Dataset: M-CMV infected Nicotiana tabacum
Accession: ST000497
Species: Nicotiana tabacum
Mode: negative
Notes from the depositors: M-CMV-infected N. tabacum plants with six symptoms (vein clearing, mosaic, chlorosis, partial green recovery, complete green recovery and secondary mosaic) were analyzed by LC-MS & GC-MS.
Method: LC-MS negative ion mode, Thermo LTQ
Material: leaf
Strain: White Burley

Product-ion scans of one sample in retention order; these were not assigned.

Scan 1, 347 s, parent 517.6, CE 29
	add_peak(427.4, 100)
	add_peak(385.3, 74)
	add_peak(428.4, 36)
	add_peak(386.4, 19)
	add_peak(517.5, 4)
	add_peak(341.4, 4)
	add_peak(487.4, 4)
	add_peak(488.4, 2)
	add_peak(311.4, 2)
	add_peak(501.5, 2)
	add_peak(325.2, 1)

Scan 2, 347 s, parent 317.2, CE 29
	add_peak(298.5, 100)
	add_peak(297.5, 27)
	add_peak(299.6, 3)

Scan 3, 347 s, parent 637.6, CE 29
	add_peak(505.5, 100)
	add_peak(318.4, 93)
	add_peak(317.5, 93)
	add_peak(506.5, 33)
	add_peak(605.7, 6)
	add_peak(379.5, 4)
	add_peak(353.4, 3)
	add_peak(354.3, 3)
	add_peak(378.5, 3)
	add_peak(603.7, 3)
	add_peak(606.8, 2)
	add_peak(319.5, 2)
	add_peak(394.3, 1)
	add_peak(352.4, 1)

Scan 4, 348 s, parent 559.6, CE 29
	add_peak(427.5, 100)
	add_peak(428.5, 31)

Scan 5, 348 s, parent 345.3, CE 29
	add_peak(313.4, 100)
	add_peak(331.4, 29)
	add_peak(314.3, 22)
	add_peak(332.4, 7)
	add_peak(327.4, 1)

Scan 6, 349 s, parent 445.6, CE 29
	add_peak(313.4, 100)
	add_peak(415.3, 40)
	add_peak(314.3, 21)
	add_peak(331.4, 20)
	add_peak(427.5, 14)
	add_peak(416.4, 13)
	add_peak(191.1, 12)
	add_peak(332.4, 5)
	add_peak(295.3, 5)
	add_peak(428.4, 5)
	add_peak(192.0, 2)
	add_peak(296.4, 1)

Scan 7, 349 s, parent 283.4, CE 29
	add_peak(283.2, 100)
	add_peak(265.3, 90)
	add_peak(266.3, 25)
	add_peak(264.6, 11)
	add_peak(255.5, 3)
	add_peak(188.9, 3)
	add_peak(237.4, 2)
	add_peak(239.2, 2)
	add_peak(236.5, 2)
	add_peak(221.3, 2)
	add_peak(267.2, 1)
	add_peak(252.8, 1)
	add_peak(241.3, 1)
	add_peak(174.1, 1)

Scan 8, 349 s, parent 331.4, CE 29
	add_peak(313.2, 100)
	add_peak(331.2, 26)
	add_peak(314.2, 23)

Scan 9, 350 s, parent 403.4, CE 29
	add_peak(387.4, 100)
	add_peak(313.3, 75)
	add_peak(388.4, 30)
	add_peak(331.4, 16)
	add_peak(314.4, 16)
	add_peak(148.9, 10)
	add_peak(332.4, 4)
	add_peak(385.4, 2)
	add_peak(149.9, 1)
	add_peak(295.4, 1)

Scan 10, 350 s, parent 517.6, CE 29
	add_peak(427.4, 100)
	add_peak(385.3, 68)
	add_peak(428.5, 35)
	add_peak(386.5, 19)
	add_peak(517.6, 5)
	add_peak(487.3, 5)
	add_peak(341.4, 4)
	add_peak(488.5, 2)
	add_peak(501.6, 2)

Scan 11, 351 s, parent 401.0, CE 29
	add_peak(311.3, 100)
	add_peak(383.4, 50)
	add_peak(384.5, 34)
	add_peak(356.4, 31)
	add_peak(357.2, 28)
	add_peak(368.9, 27)
	add_peak(386.3, 26)
	add_peak(382.5, 25)
	add_peak(401.1, 18)
	add_peak(340.3, 17)
	add_peak(283.3, 16)
	add_peak(323.1, 15)
	add_peak(312.2, 14)
	add_peak(381.7, 13)

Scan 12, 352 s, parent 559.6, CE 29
	add_peak(427.4, 100)
	add_peak(428.4, 32)
	add_peak(559.6, 1)

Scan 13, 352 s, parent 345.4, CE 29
	add_peak(313.3, 100)
	add_peak(331.4, 30)
	add_peak(314.3, 24)
	add_peak(332.3, 7)
	add_peak(327.4, 1)

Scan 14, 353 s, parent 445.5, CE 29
	add_peak(313.4, 100)
	add_peak(415.5, 40)
	add_peak(314.3, 20)
	add_peak(331.3, 20)
	add_peak(427.4, 15)
	add_peak(416.4, 12)
	add_peak(191.0, 12)
	add_peak(428.4, 6)
	add_peak(295.3, 5)
	add_peak(332.4, 5)
	add_peak(192.1, 1)
	add_peak(296.5, 1)

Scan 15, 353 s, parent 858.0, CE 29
	add_peak(780.6, 100)
	add_peak(781.6, 39)
	add_peak(794.4, 34)
	add_peak(722.7, 17)
	add_peak(721.6, 14)
	add_peak(695.7, 13)
	add_peak(779.8, 13)
	add_peak(782.6, 13)
	add_peak(735.8, 9)
	add_peak(696.6, 9)
	add_peak(795.7, 9)
	add_peak(736.6, 8)
	add_peak(723.6, 7)
	add_peak(709.5, 6)

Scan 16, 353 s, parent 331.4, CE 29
	add_peak(313.4, 100)
	add_peak(331.3, 26)
	add_peak(314.3, 20)

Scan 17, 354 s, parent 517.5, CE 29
	add_peak(427.5, 100)
	add_peak(385.4, 65)
	add_peak(428.5, 35)
	add_peak(386.4, 22)
	add_peak(487.4, 5)
	add_peak(517.5, 5)
	add_peak(341.4, 5)
	add_peak(488.4, 2)
	add_peak(501.4, 1)
	add_peak(311.4, 1)
	add_peak(342.3, 1)

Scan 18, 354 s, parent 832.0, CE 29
	add_peak(699.7, 100)
	add_peak(741.7, 90)
	add_peak(700.7, 47)
	add_peak(742.8, 47)
	add_peak(670.7, 4)
	add_peak(768.6, 1)
	add_peak(709.7, 1)
	add_peak(815.8, 1)
	add_peak(801.7, 1)

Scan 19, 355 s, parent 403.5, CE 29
	add_peak(387.3, 100)
	add_peak(313.3, 79)
	add_peak(388.3, 30)
	add_peak(331.3, 17)
	add_peak(314.3, 17)
	add_peak(148.9, 12)
	add_peak(332.3, 5)
	add_peak(385.3, 2)
	add_peak(150.0, 1)

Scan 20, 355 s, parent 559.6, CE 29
	add_peak(427.5, 100)
	add_peak(428.5, 32)
	add_peak(559.4, 1)

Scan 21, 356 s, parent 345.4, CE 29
	add_peak(313.3, 100)
	add_peak(331.4, 29)
	add_peak(314.3, 23)
	add_peak(332.4, 7)
	add_peak(327.3, 2)

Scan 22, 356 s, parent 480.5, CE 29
	add_peak(409.5, 100)
	add_peak(424.4, 70)
	add_peak(425.5, 18)
	add_peak(410.5, 18)
	add_peak(408.7, 12)
	add_peak(423.4, 6)
	add_peak(437.3, 4)
	add_peak(421.3, 3)
	add_peak(438.5, 2)
	add_peak(422.6, 1)

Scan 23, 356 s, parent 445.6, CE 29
	add_peak(313.4, 100)
	add_peak(415.4, 36)
	add_peak(331.4, 18)
	add_peak(314.3, 17)
	add_peak(427.3, 14)
	add_peak(416.5, 14)
	add_peak(191.0, 12)
	add_peak(295.3, 5)
	add_peak(332.4, 4)
	add_peak(428.5, 4)
	add_peak(192.0, 2)
	add_peak(296.3, 1)

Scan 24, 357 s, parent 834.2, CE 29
	add_peak(756.6, 100)
	add_peak(697.6, 84)
	add_peak(742.8, 71)
	add_peak(700.9, 65)
	add_peak(743.9, 35)
	add_peak(671.5, 34)
	add_peak(701.8, 34)
	add_peak(698.7, 31)
	add_peak(757.6, 27)
	add_peak(699.9, 26)
	add_peak(741.9, 23)
	add_peak(744.9, 10)
	add_peak(672.7, 9)
	add_peak(755.9, 9)

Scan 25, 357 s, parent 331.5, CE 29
	add_peak(313.2, 100)
	add_peak(331.2, 26)
	add_peak(314.3, 23)

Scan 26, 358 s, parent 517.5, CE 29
	add_peak(427.3, 100)
	add_peak(385.4, 73)
	add_peak(428.5, 33)
	add_peak(386.5, 19)
	add_peak(517.5, 4)
	add_peak(487.5, 4)
	add_peak(341.4, 3)
	add_peak(488.4, 1)
	add_peak(501.5, 1)
	add_peak(342.4, 1)

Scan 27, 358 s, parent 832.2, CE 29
	add_peak(699.7, 100)
	add_peak(741.8, 96)
	add_peak(700.8, 52)
	add_peak(742.8, 45)
	add_peak(816.0, 3)
	add_peak(670.7, 2)
	add_peak(756.4, 2)
	add_peak(768.6, 2)
	add_peak(577.5, 1)
	add_peak(816.9, 1)

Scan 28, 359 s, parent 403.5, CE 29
	add_peak(387.4, 100)
	add_peak(313.3, 76)
	add_peak(388.4, 30)
	add_peak(314.3, 17)
	add_peak(331.4, 17)
	add_peak(148.8, 11)
	add_peak(332.4, 3)
	add_peak(385.4, 2)
	add_peak(149.9, 1)
	add_peak(295.2, 1)

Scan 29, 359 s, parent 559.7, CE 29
	add_peak(427.5, 100)
	add_peak(428.5, 30)
	add_peak(559.7, 1)

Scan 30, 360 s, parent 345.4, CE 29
	add_peak(313.3, 100)
	add_peak(331.3, 30)
	add_peak(314.3, 24)
	add_peak(332.4, 7)
	add_peak(327.4, 1)
	add_peak(345.3, 1)
